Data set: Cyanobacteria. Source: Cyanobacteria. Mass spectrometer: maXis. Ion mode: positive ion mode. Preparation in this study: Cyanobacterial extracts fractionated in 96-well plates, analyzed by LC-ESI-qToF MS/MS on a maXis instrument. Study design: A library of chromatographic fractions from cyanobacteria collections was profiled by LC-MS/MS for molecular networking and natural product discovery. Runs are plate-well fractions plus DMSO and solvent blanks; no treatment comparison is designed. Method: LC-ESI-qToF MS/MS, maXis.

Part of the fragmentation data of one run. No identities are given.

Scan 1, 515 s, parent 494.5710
[122.055;7% / 172.066;7% / 183.068;8% / 190.090;7% / 216.139;12% / 308.111;9% / 319.198;15% / 425.365;8% / 451.355;8% / 494.566;100%]

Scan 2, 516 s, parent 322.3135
[95.083;6% / 156.137;8% / 184.176;6% / 226.218;5% / 235.201;4% / 254.242;5% / 255.244;5% / 267.249;5% / 319.188;5% / 322.310;100%]

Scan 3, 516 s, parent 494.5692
[122.073;8% / 220.932;7% / 226.945;8% / 246.128;10% / 294.937;7% / 393.182;7% / 398.300;6% / 451.292;6% / 462.874;8% / 494.563;100%]

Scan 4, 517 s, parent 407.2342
[143.082;7% / 177.099;10% / 241.139;7% / 252.989;7% / 306.273;11% / 320.194;10% / 337.207;21% / 360.250;7% / 387.100;9% / 407.230;100%]

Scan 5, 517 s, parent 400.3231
[183.025;5% / 189.130;4% / 194.914;6% / 220.199;4% / 304.259;6% / 337.213;5% / 355.134;5% / 356.296;7% / 382.704;4% / 398.303;100%]

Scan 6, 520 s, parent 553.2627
[171.109;9% / 301.170;9% / 335.220;9% / 419.182;9% / 426.271;10% / 430.914;8% / 473.333;9% / 485.190;13% / 505.250;13% / 553.258;100%]

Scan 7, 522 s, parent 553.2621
[227.215;5% / 299.193;6% / 341.179;5% / 401.198;5% / 419.184;6% / 485.196;5% / 550.246;6% / 551.264;6% / 551.416;5% / 553.255;100%]

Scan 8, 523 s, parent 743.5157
[155.040;4% / 346.163;4% / 428.294;6% / 487.098;4% / 605.394;7% / 725.511;6% / 727.497;4% / 741.388;4% / 741.489;7% / 743.508;100%]

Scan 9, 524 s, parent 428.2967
[103.112;10% / 158.968;7% / 159.074;7% / 196.973;6% / 226.950;8% / 304.242;6% / 327.914;7% / 400.047;7% / 425.319;11% / 428.293;100%]

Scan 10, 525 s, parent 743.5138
[338.239;9% / 364.319;17% / 365.317;8% / 404.291;41% / 405.298;16% / 428.290;18% / 429.294;10% / 725.500;8% / 741.496;12% / 743.506;100%]

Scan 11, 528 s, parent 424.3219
[149.130;6% / 177.144;6% / 187.146;7% / 216.183;6% / 355.216;6% / 382.315;8% / 384.176;7% / 385.785;6% / 422.269;8% / 424.316;100%]

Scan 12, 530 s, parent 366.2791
[175.087;6% / 217.123;6% / 263.172;6% / 267.028;6% / 322.984;5% / 364.324;11% / 366.275;100%]

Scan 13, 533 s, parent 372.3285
[107.083;4% / 134.098;4% / 145.099;3% / 147.119;4% / 179.152;3% / 182.153;3% / 250.210;4% / 267.213;5% / 330.274;4% / 370.306;100%]

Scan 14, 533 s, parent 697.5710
[220.934;7% / 348.323;11% / 354.275;76% / 355.280;27% / 366.274;78% / 367.279;32% / 368.291;9% / 370.241;7% / 370.307;100% / 371.311;7%]

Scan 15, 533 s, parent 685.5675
[144.998;3% / 338.253;3% / 339.284;7% / 354.276;100% / 355.278;38% / 356.285;9% / 366.274;11% / 367.278;6% / 370.308;29% / 371.308;8%]

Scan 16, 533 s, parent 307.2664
[123.117;38% / 137.128;64% / 151.148;41% / 153.086;34% / 162.140;46% / 170.153;58% / 207.177;38% / 237.177;34% / 305.160;100% / 305.314;35%]

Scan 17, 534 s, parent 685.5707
[317.210;5% / 351.229;5% / 354.276;67% / 355.277;12% / 355.308;6% / 366.278;5% / 367.284;5% / 370.307;100% / 371.309;20% / 372.316;10%]

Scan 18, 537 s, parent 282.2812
[125.093;3% / 127.149;2% / 156.144;2% / 164.149;2% / 184.169;5% / 184.196;3% / 199.079;2% / 205.200;2% / 212.195;5% / 282.279;100%]

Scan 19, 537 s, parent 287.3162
[140.077;30% / 147.112;27% / 249.254;26% / 285.302;28% / 287.312;100%]

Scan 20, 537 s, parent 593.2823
[179.147;33% / 219.096;28% / 229.088;38% / 255.184;27% / 393.142;34% / 456.835;35% / 494.563;28% / 533.257;86% / 590.407;48% / 591.386;100%]

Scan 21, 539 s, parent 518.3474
[226.957;25% / 306.165;25% / 382.306;29% / 479.358;31% / 499.106;25% / 508.357;25% / 508.721;25% / 515.387;100% / 516.331;25% / 516.393;59%]

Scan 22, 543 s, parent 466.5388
[151.110;5% / 242.286;8% / 242.935;4% / 247.125;4% / 365.304;8% / 391.971;5% / 397.074;4% / 405.351;4% / 464.336;4% / 466.535;100%]

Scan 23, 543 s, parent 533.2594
[119.085;3% / 477.238;4% / 500.219;9% / 501.228;5% / 505.259;4% / 515.242;21% / 516.242;16% / 517.255;5% / 518.225;3% / 533.253;100%]

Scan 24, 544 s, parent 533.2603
[471.254;5% / 485.191;5% / 486.200;6% / 500.217;12% / 501.225;6% / 505.256;9% / 506.265;4% / 515.243;48% / 516.244;19% / 533.254;100%]

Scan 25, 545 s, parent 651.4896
[291.193;17% / 292.195;17% / 597.453;30% / 615.455;100% / 616.464;50% / 617.466;17% / 633.470;30% / 634.479;27% / 649.460;22% / 651.485;19%]

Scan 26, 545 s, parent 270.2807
[107.088;3% / 123.082;3% / 130.079;4% / 134.100;4% / 205.109;3% / 205.189;3% / 221.983;3% / 222.761;3% / 268.264;16% / 270.278;100%]

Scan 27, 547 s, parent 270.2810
[155.043;4% / 157.141;5% / 170.162;5% / 177.160;4% / 190.005;4% / 202.141;4% / 229.248;4% / 243.170;4% / 268.262;18% / 270.278;100%]

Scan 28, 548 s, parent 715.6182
[182.127;9% / 242.922;14% / 301.213;9% / 358.306;100% / 359.313;35% / 378.331;22% / 380.292;42% / 381.292;43% / 382.298;8% / 433.119;9%]

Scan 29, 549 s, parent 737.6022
[203.095;8% / 378.335;35% / 379.335;12% / 380.290;100% / 381.297;24% / 383.312;9% / 404.289;8% / 667.414;8% / 700.470;8% / 735.488;8%]

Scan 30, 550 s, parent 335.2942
[123.122;5% / 179.177;6% / 184.167;8% / 205.163;5% / 233.842;6% / 332.287;8% / 333.135;6% / 333.205;8% / 333.292;11% / 335.292;100%]

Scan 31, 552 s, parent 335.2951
[109.104;5% / 122.099;7% / 177.164;5% / 189.126;4% / 221.161;4% / 332.344;4% / 333.203;6% / 333.277;9% / 333.327;11% / 335.292;100%]

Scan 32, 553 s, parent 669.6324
[346.308;100% / 347.310;30% / 348.319;3% / 349.322;2% / 667.397;2%]

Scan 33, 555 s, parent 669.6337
[133.097;3% / 221.880;4% / 332.256;3% / 344.233;3% / 346.307;100% / 347.310;28% / 348.318;5% / 349.158;3% / 356.219;3% / 388.354;4%]

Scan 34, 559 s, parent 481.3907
[143.089;6% / 228.278;6% / 310.247;6% / 339.249;8% / 342.228;7% / 351.248;10% / 416.237;7% / 439.126;7% / 444.148;7% / 481.384;100%]

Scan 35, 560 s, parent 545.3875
[168.838;70% / 218.071;61% / 226.960;75% / 263.123;63% / 323.198;55% / 333.202;100% / 383.672;63% / 423.230;54% / 481.384;70% / 498.776;80%]

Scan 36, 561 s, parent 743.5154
[358.301;3% / 406.301;4% / 407.320;4% / 526.045;3% / 707.485;4% / 708.489;4% / 725.488;8% / 726.505;5% / 741.494;10% / 743.505;100%]

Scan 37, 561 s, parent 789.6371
[208.110;4% / 248.168;4% / 284.184;4% / 289.270;4% / 404.285;7% / 406.308;100% / 407.311;45% / 408.310;14% / 466.534;7% / 492.555;4%]

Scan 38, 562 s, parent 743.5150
[293.227;2% / 361.202;2% / 381.299;2% / 406.313;2% / 707.487;2% / 708.483;3% / 725.506;5% / 728.514;2% / 741.489;5% / 743.507;100%]

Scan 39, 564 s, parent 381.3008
[58.040;7% / 105.069;8% / 109.098;20% / 127.110;7% / 246.184;7% / 296.292;8% / 315.237;9% / 341.179;11% / 350.152;8% / 381.295;100%]

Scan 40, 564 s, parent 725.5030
[183.119;3% / 310.183;2% / 316.238;3% / 415.197;4% / 453.226;3% / 606.639;3% / 685.439;4% / 721.530;3% / 723.453;4% / 725.496;100%]

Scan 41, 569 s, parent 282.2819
[91.063;77% / 156.135;60% / 170.159;82% / 177.163;60% / 184.168;61% / 200.971;100% / 212.197;60% / 227.086;81% / 244.037;84% / 245.139;66%]

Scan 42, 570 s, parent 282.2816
[114.099;8% / 154.031;6% / 170.153;12% / 177.168;8% / 184.161;6% / 191.179;7% / 195.184;8% / 198.185;10% / 280.254;10% / 282.278;100%]

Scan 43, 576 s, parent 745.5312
[226.950;1% / 237.126;1% / 385.234;1% / 432.326;1% / 466.520;1% / 707.487;1% / 741.499;1% / 742.490;1% / 743.505;17% / 745.524;100%]

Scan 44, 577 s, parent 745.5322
[393.224;1% / 466.531;1% / 709.389;1% / 741.484;1% / 743.508;8% / 745.524;100%]

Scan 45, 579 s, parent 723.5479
[131.081;14% / 226.950;16% / 291.191;15% / 333.241;13% / 669.501;14% / 685.423;22% / 687.515;100% / 688.513;22% / 705.524;36% / 721.469;38%]

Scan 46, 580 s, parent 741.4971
[158.963;82% / 240.181;67% / 276.112;57% / 466.902;59% / 661.524;70% / 697.496;61% / 708.462;100% / 723.511;57% / 738.549;78% / 739.506;57%]

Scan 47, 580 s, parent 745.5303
[310.179;6% / 366.307;6% / 486.562;6% / 643.451;6% / 708.962;8% / 725.490;10% / 726.496;8% / 741.499;7% / 742.484;7% / 743.507;100%]

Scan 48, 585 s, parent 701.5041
[166.093;9% / 226.951;19% / 288.925;10% / 430.918;43% / 566.880;17% / 664.418;10% / 664.932;13% / 668.490;9% / 699.445;9% / 701.494;100%]

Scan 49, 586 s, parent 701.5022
[226.949;10% / 266.862;6% / 362.925;6% / 430.918;7% / 498.896;8% / 566.895;8% / 664.437;10% / 664.936;7% / 665.447;7% / 701.494;100%]

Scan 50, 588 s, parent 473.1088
[107.968;7% / 116.052;14% / 128.146;8% / 172.115;50% / 173.118;8% / 208.079;7% / 246.844;8% / 471.029;8% / 471.105;100% / 471.328;14%]

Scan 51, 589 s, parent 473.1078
[116.053;9% / 128.141;11% / 172.113;54% / 173.121;13% / 268.089;8% / 288.028;11% / 341.138;8% / 471.104;100% / 471.366;8% / 473.102;82%]

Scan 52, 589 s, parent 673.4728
[198.145;2% / 219.099;2% / 226.954;2% / 360.332;3% / 361.331;3% / 511.008;2% / 558.368;2% / 642.413;3% / 671.442;4% / 673.466;100%]

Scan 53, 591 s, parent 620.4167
[125.099;10% / 263.127;29% / 405.310;14% / 436.198;9% / 522.591;9% / 523.665;10% / 553.042;13% / 618.354;11% / 618.432;31% / 620.409;100%]

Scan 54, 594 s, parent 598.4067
[226.949;61% / 362.926;77% / 385.237;87% / 535.582;41% / 564.355;45% / 586.396;39% / 595.364;45% / 595.913;71% / 596.422;100% / 596.577;72%]

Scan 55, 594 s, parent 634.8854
[226.949;55% / 362.921;79% / 559.269;100% / 560.269;37% / 577.271;33% / 578.285;32% / 587.253;30% / 598.890;39% / 619.293;49% / 620.286;42%]

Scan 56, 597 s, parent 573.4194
[163.077;3% / 232.132;2% / 275.214;2% / 303.233;4% / 321.162;2% / 361.233;9% / 363.237;3% / 428.263;3% / 565.393;4% / 573.412;100%]

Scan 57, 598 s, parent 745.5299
[351.226;4% / 362.926;7% / 416.359;5% / 464.246;4% / 466.521;7% / 727.491;6% / 741.592;5% / 742.505;9% / 743.504;51% / 745.522;100%]

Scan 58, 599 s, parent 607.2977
[263.126;7% / 459.217;6% / 461.227;12% / 505.219;7% / 519.285;6% / 547.261;21% / 548.268;6% / 549.273;6% / 576.373;7% / 607.289;100%]

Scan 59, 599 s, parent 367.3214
[154.021;7% / 184.891;11% / 301.211;7% / 308.887;8% / 350.263;8% / 365.135;8% / 367.317;100%]

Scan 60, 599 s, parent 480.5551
[203.104;37% / 254.297;37% / 270.311;52% / 288.918;37% / 367.319;100% / 402.339;38% / 414.348;47% / 446.349;47% / 478.487;39% / 478.530;43%]

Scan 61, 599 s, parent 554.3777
[233.194;8% / 272.168;8% / 282.898;7% / 320.228;7% / 425.309;6% / 497.266;8% / 511.300;7% / 538.498;9% / 543.897;11% / 554.370;100%]

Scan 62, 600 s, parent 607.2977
[263.122;20% / 264.128;14% / 460.228;11% / 461.224;15% / 474.246;14% / 547.271;41% / 548.278;18% / 575.263;16% / 576.385;19% / 607.289;100%]

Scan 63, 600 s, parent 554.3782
[207.092;8% / 221.144;8% / 232.126;9% / 255.101;8% / 325.334;9% / 381.248;9% / 543.373;13% / 552.404;9% / 552.573;13% / 554.371;100%]

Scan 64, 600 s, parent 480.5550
[105.073;9% / 178.112;7% / 197.082;6% / 276.934;6% / 319.193;5% / 335.307;7% / 367.314;7% / 368.318;5% / 458.263;6% / 480.550;100%]

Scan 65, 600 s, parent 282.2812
[156.140;12% / 177.173;7% / 195.173;11% / 265.249;7% / 280.083;8% / 280.118;8% / 282.279;100%]

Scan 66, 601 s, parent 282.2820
[121.103;63% / 133.005;69% / 135.121;73% / 138.042;80% / 184.172;100% / 212.205;69% / 225.090;62% / 226.217;75% / 242.157;65% / 280.246;77%]

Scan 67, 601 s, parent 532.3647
[161.103;85% / 275.234;94% / 276.153;87% / 303.227;87% / 309.202;100% / 363.748;91% / 395.240;94% / 497.329;100% / 529.370;94% / 530.520;98%]

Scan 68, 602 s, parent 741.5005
[121.107;12% / 202.991;13% / 226.956;13% / 684.975;10% / 705.530;12% / 706.538;10% / 723.476;15% / 724.492;14% / 738.456;12% / 741.495;100%]

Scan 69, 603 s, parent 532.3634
[158.967;76% / 166.090;75% / 226.947;100% / 275.204;68% / 303.231;70% / 465.219;78% / 466.229;58% / 521.360;74% / 530.379;90% / 530.523;92%]

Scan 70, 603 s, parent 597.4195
[117.033;74% / 189.090;81% / 227.962;95% / 237.100;75% / 314.346;82% / 377.217;84% / 386.248;100% / 552.270;75% / 563.869;88% / 595.537;81%]

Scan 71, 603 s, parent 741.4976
[206.164;9% / 435.286;8% / 445.346;8% / 529.259;9% / 535.331;11% / 536.790;8% / 642.658;10% / 708.499;8% / 723.471;15% / 741.489;100%]

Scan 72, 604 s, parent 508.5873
[121.100;69% / 158.963;57% / 184.887;61% / 188.100;63% / 226.948;99% / 285.329;64% / 373.207;59% / 472.259;55% / 485.815;57% / 506.566;100%]

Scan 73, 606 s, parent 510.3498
[268.291;7% / 329.246;6% / 371.175;6% / 488.526;7% / 499.363;10% / 499.844;6% / 500.353;6% / 507.872;6% / 508.580;100% / 510.342;59%]

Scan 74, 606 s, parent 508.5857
[226.956;11% / 237.809;7% / 238.909;7% / 254.139;8% / 256.299;9% / 398.158;7% / 434.014;7% / 477.303;9% / 506.559;8% / 508.580;100%]

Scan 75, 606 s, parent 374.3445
[163.115;100% / 310.133;97% / 334.313;63% / 335.183;66% / 370.755;61%]

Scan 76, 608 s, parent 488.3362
[172.118;7% / 263.130;6% / 341.359;7% / 477.852;9% / 478.870;7% / 485.350;4% / 486.391;6% / 486.498;5% / 488.330;100%]

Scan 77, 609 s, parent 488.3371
[209.139;8% / 338.167;7% / 375.337;8% / 451.786;8% / 485.358;10% / 486.286;9% / 486.348;13% / 486.505;11% / 486.818;8% / 488.333;100%]

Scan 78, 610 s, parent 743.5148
[200.950;7% / 226.951;6% / 254.215;5% / 315.923;4% / 323.225;5% / 429.037;5% / 723.480;11% / 724.475;6% / 741.486;22% / 743.506;100%]

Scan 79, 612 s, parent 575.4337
[90.976;8% / 124.115;8% / 184.890;13% / 194.126;9% / 306.893;11% / 363.252;24% / 566.272;8% / 569.307;8% / 573.418;27% / 575.426;100%]

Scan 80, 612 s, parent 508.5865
[169.099;87% / 214.809;89% / 256.257;76% / 305.211;80% / 314.244;100% / 327.196;85% / 370.961;83% / 374.879;96% / 407.191;94% / 493.558;81%]

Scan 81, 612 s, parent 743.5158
[226.955;23% / 430.910;20% / 464.514;16% / 481.548;17% / 604.429;17% / 680.315;16% / 704.991;21% / 709.612;19% / 723.482;17% / 741.492;100%]

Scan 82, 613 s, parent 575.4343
[203.101;28% / 241.080;28% / 277.175;30% / 362.225;32% / 364.248;31% / 375.194;35% / 555.356;31% / 565.922;34% / 572.422;36% / 573.402;100%]

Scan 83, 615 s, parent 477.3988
[173.014;47% / 199.093;45% / 256.297;43% / 370.946;48% / 444.302;100% / 458.341;42% / 460.329;41% / 474.335;49% / 475.101;41% / 475.330;88%]

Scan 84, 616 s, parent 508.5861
[117.876;3% / 226.949;5% / 256.297;5% / 268.294;3% / 270.318;4% / 306.892;5% / 418.865;3% / 445.168;3% / 506.558;3% / 508.580;100%]

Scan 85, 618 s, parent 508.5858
[124.917;46% / 158.960;52% / 226.954;100% / 240.255;53% / 256.305;66% / 318.787;54% / 371.159;60% / 373.234;45% / 474.797;52% / 505.332;52%]

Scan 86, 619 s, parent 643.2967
[166.098;4% / 175.121;4% / 205.089;5% / 329.234;4% / 387.245;4% / 442.865;4% / 469.196;5% / 477.169;4% / 539.240;4% / 643.288;100%]

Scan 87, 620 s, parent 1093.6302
[621.305;100% / 622.309;46% / 623.311;12% / 624.305;5%]

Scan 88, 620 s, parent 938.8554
[226.950;13% / 320.860;5% / 466.533;100% / 466.990;5% / 467.537;35% / 468.537;7% / 634.894;10% / 644.293;6% / 857.750;5% / 938.855;9%]

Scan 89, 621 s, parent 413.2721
[109.098;8% / 171.119;4% / 177.126;4% / 301.140;10% / 313.659;4% / 376.809;4% / 410.469;19% / 411.317;6% / 411.477;11% / 413.266;100%]

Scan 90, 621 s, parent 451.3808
[156.987;7% / 184.888;13% / 252.872;6% / 264.106;6% / 334.805;6% / 413.257;12% / 414.268;11% / 414.296;6% / 449.826;6% / 451.376;100%]

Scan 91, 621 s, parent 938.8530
[226.950;23% / 235.125;9% / 454.766;8% / 462.797;8% / 466.375;9% / 466.528;100% / 467.537;32% / 468.545;13% / 660.804;9% / 842.858;9%]

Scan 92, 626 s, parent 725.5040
[226.948;12% / 253.879;12% / 333.240;10% / 519.960;12% / 524.813;13% / 580.542;11% / 593.807;10% / 685.434;28% / 686.431;10% / 725.498;100%]

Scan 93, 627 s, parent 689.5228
[136.073;12% / 164.106;10% / 276.192;22% / 304.214;12% / 360.287;15% / 392.231;10% / 393.249;18% / 686.431;10% / 686.953;13% / 689.516;100%]

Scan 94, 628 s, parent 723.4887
[226.950;11% / 227.953;4% / 320.876;6% / 375.215;4% / 420.892;4% / 617.460;4% / 685.448;12% / 686.440;5% / 721.496;7% / 723.479;100%]

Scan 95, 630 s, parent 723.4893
[226.951;96% / 263.091;48% / 471.107;49% / 508.570;54% / 685.438;81% / 719.577;49% / 719.830;68% / 720.487;71% / 721.457;76% / 721.504;100%]

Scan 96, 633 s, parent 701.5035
[158.962;46% / 226.950;41% / 228.949;27% / 329.246;26% / 362.924;58% / 374.319;28% / 430.912;100% / 498.895;27% / 545.443;29% / 699.471;68%]

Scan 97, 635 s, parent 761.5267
[51.044;9% / 226.950;17% / 252.881;9% / 393.375;18% / 447.915;10% / 481.568;9% / 522.601;14% / 757.507;9% / 759.521;12% / 761.517;100%]

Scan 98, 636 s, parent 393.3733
[120.987;9% / 149.026;9% / 167.045;9% / 226.947;26% / 252.879;8% / 284.294;13% / 294.199;8% / 346.804;10% / 352.054;8% / 393.370;100%]

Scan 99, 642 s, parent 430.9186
[45.016;8% / 175.107;16% / 226.950;100% / 227.002;11% / 227.958;12% / 263.132;9% / 334.312;8% / 360.222;9% / 428.422;8% / 429.370;22%]

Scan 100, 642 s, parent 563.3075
[158.967;44% / 226.947;66% / 433.242;38% / 434.207;58% / 435.253;55% / 436.260;43% / 447.213;57% / 535.267;100% / 535.296;57% / 536.301;38%]
